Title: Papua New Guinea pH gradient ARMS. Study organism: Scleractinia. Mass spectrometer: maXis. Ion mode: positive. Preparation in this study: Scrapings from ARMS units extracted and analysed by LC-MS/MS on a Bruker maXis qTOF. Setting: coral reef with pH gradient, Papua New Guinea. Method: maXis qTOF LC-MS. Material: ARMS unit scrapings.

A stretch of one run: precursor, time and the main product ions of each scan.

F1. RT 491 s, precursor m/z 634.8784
strong (>30%): 226.9517 581.2405 582.2402
medium (5-30%): 158.9613 158.9788 190.0779 200.9493 242.9203 294.9403 337.0171 357.9006 362.9348 364.2314 393.0872 394.0802 407.1896 430.9268 438.2495 442.3211 477.3178 486.1676 490.3409 493.8994 519.8765 525.1854 526.1574 528.8040 529.3258 545.2034 561.2471 580.1909 581.3228 581.8699 585.3989 632.2175 633.2338

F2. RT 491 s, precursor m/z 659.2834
strong (>30%): 659.2861
medium (5-30%): 158.9625 226.9476 237.1455 263.1847 386.9309 530.2197 553.2589 566.2449 626.3571 640.3765
weak (<5%): 216.9211 250.9389 255.0001 263.0911 278.8939 318.8727 330.9183 336.9298 384.1603 390.7336 395.1758 403.2359 471.3369 484.8657 525.1861 577.8593 593.3863 620.3894 647.8261 651.5851 657.0883 657.4659 657.7213 657.7549

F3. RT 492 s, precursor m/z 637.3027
strong (>30%): 226.9498 525.1863 581.2402 637.3080
medium (5-30%): 104.1059 158.9659 159.1171 227.9652 301.1402 301.2024 315.2227 320.2745 337.0430 353.6741 362.9071 363.2177 370.2650 375.2216 393.0853 398.8836 415.2657 434.9565 437.1591 457.3437 461.3660 469.1183 526.1580 526.2037 552.2623 561.2078 571.8375 581.3714 582.2430 582.2892 583.2508 624.2520

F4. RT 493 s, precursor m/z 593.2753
strong (>30%): 593.2706
medium (5-30%): 137.1318 149.9521 156.9558 226.9482 255.0739 256.0506 256.9718 277.1490 288.9174 305.2266 310.1804 324.8827 373.2514 373.2821 399.2226 408.2680 437.2393 473.2151 476.1593 487.2582 488.8963 519.2387 521.2542 532.3632 533.2390 561.2564 590.2429 590.3954 591.2495
weak (<5%): 306.9397 320.9060 331.2269 565.2239 575.3375 578.2388

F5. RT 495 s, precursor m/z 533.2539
strong (>30%): 158.9612 515.2422 516.2460 531.3880 533.2527
medium (5-30%): 104.1057 149.0171 194.9293 200.9633 204.1328 232.9103 262.9194 262.9519 279.8348 301.8655 375.8073 465.2292 473.1699 473.3064 476.2138 483.3937 487.1641 487.1992 489.2321 498.2032 499.2254 501.2227 502.3831 503.2534 504.1958 505.2588 515.3258 517.2355 518.2285 531.2504 531.3284

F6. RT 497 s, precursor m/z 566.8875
strong (>30%): 226.9464
medium (5-30%): 104.1068 107.9626 158.9578 175.9484 227.9591 228.9578 301.2121 319.1606 338.1290 370.6749 449.1662 471.2806 508.2444 515.1503 528.1182 564.3710 564.4230

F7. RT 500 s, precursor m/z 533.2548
strong (>30%): 513.2310 515.2461 516.2449 531.2340 533.2577
medium (5-30%): 158.9636 163.0755 220.9350 221.1598 226.9569 245.1095 267.1160 269.1756 280.2019 281.1621 301.2097 342.2185 389.3348 417.8251 422.7988 450.0530 469.2355 473.2274 474.3017 476.3715 489.2717 500.2411 503.2725 505.2613 514.2313 515.4130 517.2264 519.2562 520.0228 531.3574 531.3876

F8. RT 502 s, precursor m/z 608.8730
strong (>30%): 200.9509
medium (5-30%): 107.9688 131.0796 158.9664 174.9572 203.1305 205.2577 221.1773 226.9498 242.9454 243.9453 249.1500 252.8942 265.9589 267.0636 269.9496 270.9741 288.9098 301.2196 304.9094 320.8802 326.2787 336.9151 337.9314 363.1762 371.2191 382.9052 386.8486 404.9120 431.1710 443.1297 549.0724 565.0236 570.3724 606.3616 606.4253

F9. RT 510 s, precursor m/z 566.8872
strong (>30%): 226.9508
medium (5-30%): 104.1037 135.1180 158.9649 224.9310 227.2292 227.9455 232.0697 274.1576 300.9118 310.3123 363.2137 368.8756 437.1876 479.2195 533.0776
weak (<5%): 159.1570 161.1037

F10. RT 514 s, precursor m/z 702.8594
strong (>30%): 158.9631 226.9499 362.9390
medium (5-30%): 161.0713 227.0587 228.9610 294.9441 295.9412 336.9227 378.9203 381.2017 382.2905 385.0973 394.8597 430.9042 447.9063 490.8576 501.1895 502.8706 514.9114 594.2936 636.8158 650.9304 698.2617 700.4775

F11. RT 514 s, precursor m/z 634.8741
strong (>30%): 226.9519
medium (5-30%): 90.9735 158.9612 181.0751 200.9581 201.0825 229.2442 277.1320 278.1401 294.9457 296.8869 308.1747 331.9257 356.2278 362.8543 362.9377 408.2874 441.2552 452.8691 504.3757 512.7730 521.2442 571.3431 587.1493 589.3214 609.5961 615.4279 617.4142 632.3989 632.4839

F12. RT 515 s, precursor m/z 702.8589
strong (>30%): 226.9523
medium (5-30%): 158.9676 223.9097 227.9601 288.9178 294.9357 320.2259 343.1811 353.2265 362.9214 364.9398 369.9258 407.3403 430.9249 431.8963 435.2613 498.8858 498.9214 499.8821 502.8589 504.8736 508.4709 540.8838 556.8715 560.8943 566.9057 571.1262 614.4517 615.4398 631.4754 635.0212 682.5137 684.3868 699.4794 699.8373 700.4904

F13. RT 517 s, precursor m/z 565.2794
strong (>30%): 226.9518 565.2852
medium (5-30%): 158.9634 172.9946 177.0916 193.0484 221.1074 227.9497 283.1556 327.1258 335.1875 362.8520 377.2347 391.4125 419.3210 450.2109 477.1598 477.2424 478.2429 499.2553 515.2477 517.2646 524.3771 531.2355 533.2725 534.2903 534.3317 535.2660 538.2861 544.5191 547.2672 548.2981 550.2681 562.8808 563.2439 563.2960

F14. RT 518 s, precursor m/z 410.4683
strong (>30%): 410.4695
medium (5-30%): 111.1183 127.0685 143.0269 158.9589 186.2162 230.0613 242.2834 256.2983 263.1523 270.3182 281.1684 301.1332 351.1483 406.9169 407.0413

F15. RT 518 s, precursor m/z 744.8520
strong (>30%): 200.9483 385.2351
medium (5-30%): 117.9438 226.9484 262.9200 265.9589 270.9807 294.9352 319.2210 336.9316 357.1483 357.1934 361.8954 362.9184 376.2322 379.2105 381.3101 386.2364 387.2406 404.9167 446.8788 446.9208 472.3137 472.9009 474.8213 499.8576 505.3142 520.8257 551.8693 589.4319 650.8738 651.8237 678.4147 741.4000 742.9886 743.3087

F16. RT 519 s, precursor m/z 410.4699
strong (>30%): 410.4704
medium (5-30%): 133.0992 144.9301 145.9959 185.0033 186.2207 270.3061 326.3038 383.3686 387.2987
weak (<5%): 141.0203 194.9240 223.1974 242.2888 371.1538 386.8093 394.3650

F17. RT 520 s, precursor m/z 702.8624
strong (>30%): 226.9510 362.9271
medium (5-30%): 104.1099 137.1034 158.9588 192.1415 210.1166 227.1604 227.9530 284.2268 291.9146 294.9354 296.9173 302.2324 311.1406 314.2622 340.2401 343.1242 343.1832 358.3113 363.9388 366.1138 369.1780 369.2469 379.9316 383.1738 394.8829 416.8973 417.2428 426.9043 430.9064 431.9109 501.3581 659.1915 666.4775 668.9357

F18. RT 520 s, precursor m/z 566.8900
strong (>30%): 226.9512
medium (5-30%): 104.1091 124.9987 158.9637 184.0787 191.9043 194.9990 200.9409 225.1104 228.9607 230.9949 252.8783 284.1228 294.9351 295.0957 298.9200 362.8348 362.9296 383.2089 385.2413 394.1476 429.2019 434.8857 461.1649 495.5065 505.2291 508.3384 532.4396 533.2574 542.8920 547.2875 564.2607 565.2782 565.3357
weak (<5%): 288.9232

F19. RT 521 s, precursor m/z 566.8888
strong (>30%): 226.9513
medium (5-30%): 104.1079 145.1052 155.0092 156.9256 158.9646 184.0788 200.9467 211.1244 216.9329 235.1424 266.9044 294.8636 294.9386 314.9049 361.1502 393.2364 430.9233 431.1960 452.8901 483.2852 491.3249 497.2406 506.3709 563.4403 564.2515 565.2747
weak (<5%): 299.0579 505.2027

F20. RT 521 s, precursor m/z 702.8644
strong (>30%): 226.9518
medium (5-30%): 133.9848 158.9643 191.1398 227.9502 284.9254 294.9251 295.9376 302.2396 339.2426 339.2829 346.0986 353.2252 362.9264 363.9316 363.9809 373.0545 375.2719 383.1430 404.9083 425.2040 430.9104 434.8488 438.8878 451.2779 498.9087 518.9519 556.4375 558.8955 573.8430 634.3830 634.4322 635.3800 636.4088 695.2460 699.4978

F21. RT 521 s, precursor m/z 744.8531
strong (>30%): 336.9333 385.2318 386.2357 404.9189
medium (5-30%): 158.9665 184.0662 200.9507 226.9475 243.9392 268.9632 294.9456 337.9279 338.9714 362.9212 372.1939 378.9279 381.2793 387.2419 417.0725 424.9004 430.0603 430.9042 437.2175 453.1739 472.8981 489.3637 531.8846 539.2584 545.2878 573.8192 593.3482 644.8361 653.9090 664.0655 697.2783 741.3409

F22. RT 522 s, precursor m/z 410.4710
strong (>30%): 410.4713
medium (5-30%): 131.0820 167.1467 179.0057 185.0199 186.2265 226.9449 242.2855 267.0412 316.3018 391.2103
weak (<5%): 289.7837 408.0987

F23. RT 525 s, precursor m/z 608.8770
strong (>30%): 200.9523 606.3888
medium (5-30%): 155.0086 158.9583 201.9684 201.9883 211.1466 219.1153 226.9531 243.9506 250.1913 265.9579 268.9467 270.9698 294.1349 297.1393 298.9087 302.0307 309.1453 318.3209 336.9245 366.8936 424.8329 553.4908 560.2866 565.2676 566.0817 569.3394 579.2500 589.3573 606.4231 607.3769

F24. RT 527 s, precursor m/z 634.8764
strong (>30%): 226.9496
medium (5-30%): 131.0884 158.9630 200.9546 220.9341 227.9916 228.9556 280.2675 289.1629 294.9420 305.1277 333.2675 336.9326 341.2497 353.1381 362.9276 385.2249 388.4072 391.2639 430.8436 473.1434 485.2020 555.4223 567.8548 573.4553 575.3775 598.3928 599.3968 604.8566 632.2917 632.4117
weak (<5%): 227.9525

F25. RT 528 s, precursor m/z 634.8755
strong (>30%): 226.9513
medium (5-30%): 158.9640 159.9414 163.1081 218.9097 227.9528 232.9043 242.2043 289.1497 294.9380 341.0810 362.9218 364.9302 380.2845 381.2786 399.2131 431.9106 454.1693 466.2859 499.3456 505.8820 520.3212 531.4203 564.4224 567.2107 567.4288 569.3077 577.3132 578.1982 598.9084 599.8898
weak (<5%): 430.9143 486.3650

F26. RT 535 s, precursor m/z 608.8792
strong (>30%): 200.9513 607.2932
medium (5-30%): 158.9634 226.9533 263.1234 263.2819 265.9560 270.9764 336.9248 459.2289 506.8058 532.2615 547.2792
weak (<5%): 129.9860 155.0094 160.8819 227.9474 242.9240 262.1432 262.9171 267.1860 295.9687 310.9340 336.9703 345.3107 377.8288 446.9004 452.8735 514.8835 520.3905 548.2764 549.3389 551.2437 570.8153 597.0479 606.2827

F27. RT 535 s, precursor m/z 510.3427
strong (>30%): 510.3464
medium (5-30%): 129.9837 133.0880 174.9495 200.9441 226.2528 226.9449 234.9107 236.9466 248.0910 288.1833 327.2613 349.2717 374.8944 422.8069 426.4034 441.2010 441.2805 449.2553 449.7786 459.9057 464.5224 468.8002 507.2943 508.2495 508.3347 508.4290

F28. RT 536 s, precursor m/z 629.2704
strong (>30%): 629.2755
medium (5-30%): 212.1035 220.9531 221.1514 226.9481 268.9411 272.9541 283.1552 289.9062 297.1345 313.0966 336.9323 341.1928 342.3628 375.9363 378.9019 404.9134 416.8582 484.8585 486.2267 495.3001 499.3122 502.8093 503.3985 552.8675 573.4633 581.1189 589.4097 611.2792 627.2459 627.5201
weak (<5%): 288.9209 294.9396 515.8885 621.3384 627.4752

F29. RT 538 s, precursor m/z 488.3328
strong (>30%): 488.3301
medium (5-30%): 133.0857 173.0777 175.9539 200.9508 216.9190 218.9132 226.9498 279.1934 284.9054 286.9313 352.9039 353.0684 353.9327 354.8919 366.9031 398.8562 404.2361 451.3712 471.3330 472.9071 485.3967 486.3179 486.3595
weak (<5%): 486.1029

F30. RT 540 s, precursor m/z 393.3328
strong (>30%): 123.0423 149.0146 251.1182 277.1810 329.2490

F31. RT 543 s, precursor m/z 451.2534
strong (>30%): 451.2565
medium (5-30%): 120.9853 130.9707 200.9530 218.9668 268.9315 277.1394 299.1209 341.2297 381.2961 385.1531 448.3121 449.2692

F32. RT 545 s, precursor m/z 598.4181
strong (>30%): 176.9918 555.3804 556.3816
medium (5-30%): 145.9991 158.9673 164.0077 172.1267 175.0267 177.9933 179.1129 194.9988 200.9572 224.2377 226.9512 247.1683 251.1548 261.1721 262.9279 263.1216 281.1700 303.2038 310.9174 324.0556 330.1675 443.2873 450.2619 451.2506 475.7439 476.4213 477.4166 525.4102 537.3636 537.3979 538.3616 557.3908 596.3019

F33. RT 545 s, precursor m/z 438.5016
strong (>30%): 438.5038
medium (5-30%): 323.1498
weak (<5%): 214.2602 215.1613 215.2547 228.2610 242.2771 265.0070 270.3241 302.1581 367.2403 371.1561 398.2978 436.4919

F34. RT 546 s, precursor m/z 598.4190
strong (>30%): 555.3804 556.3786
medium (5-30%): 120.9679 145.9986 176.9924 195.0025 226.9506 243.9402 362.9312 537.3606 557.3933 598.4240
weak (<5%): 107.9652 174.9502 200.9481 214.9013 216.9338 273.1782 303.1654 329.2408 336.2339 373.1714 384.8879 455.3518 457.3926 475.4091 532.3552 537.3953 538.3910 541.3610 555.5435 556.5056 557.1725 558.3998 558.9825 579.3459

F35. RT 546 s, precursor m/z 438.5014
strong (>30%): 438.5040
medium (5-30%): 242.2832 312.3369
weak (<5%): 135.0032 173.0704 186.2217 270.3173 280.1595 293.1756 301.2072 322.3272 396.1792 436.7742

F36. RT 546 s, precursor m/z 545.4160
strong (>30%): 545.4197
medium (5-30%): 158.9647 173.0783 176.1130 184.0769 191.0213 200.9476 226.8797 226.9547 230.9387 279.1611 320.8532 329.2457 354.9044 392.1884 409.2990 473.2767 485.4027 501.4320 510.1959 519.4368 543.2797
weak (<5%): 209.0771 437.2235 442.8889 518.4147 539.4317

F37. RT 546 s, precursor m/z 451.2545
strong (>30%): 451.2552
medium (5-30%): 124.9334 155.0087 184.8906 188.0403 200.9617 226.8797 267.1982 311.1141 381.1837 385.1847 412.2597 424.9797 446.6706 449.2505

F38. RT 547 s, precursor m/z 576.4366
strong (>30%): 404.4263 422.4355 558.4261 576.4360
medium (5-30%): 90.9794 127.1497 132.9873 142.0240 155.0085 158.9656 162.0355 173.0257 197.0869 198.0605 200.9501 206.2033 221.9276 226.8615 242.9308 271.1160 290.1469 308.1545 308.3187 362.9273 388.8528 405.4320 418.3998 423.4467 443.3115 446.8888 484.3986 502.4047 503.4478 539.2878 559.4313 560.4556

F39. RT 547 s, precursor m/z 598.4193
strong (>30%): 176.9918 555.3821 556.3840
medium (5-30%): 79.8978 156.0969 195.0041 200.9510 226.9507 227.1013 239.1211 268.9379 298.1853 329.2525 352.9233 475.4205 521.3228 537.3718 538.3647 540.3676 557.3732 557.4069 558.4044 558.4423 598.4243
weak (<5%): 90.9775 145.9988 177.9928 210.1343 221.0301 397.2292 420.9112 477.4112 509.2113 540.4161 555.2521 596.3249

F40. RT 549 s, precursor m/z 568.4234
strong (>30%): 226.9516 476.3643
medium (5-30%): 107.0868 117.0681 119.0869 133.1023 135.0798 145.1004 146.1059 147.1172 157.0987 158.9629 159.1181 163.1136 171.1162 173.1322 175.1471 185.1286 196.1279 197.1319 201.1637 207.1155 210.1414 217.1637 223.1460 233.1335 234.1415 237.1623 249.1629 252.1798 257.1884 261.1599 272.2208 275.1742 283.2121 324.2405
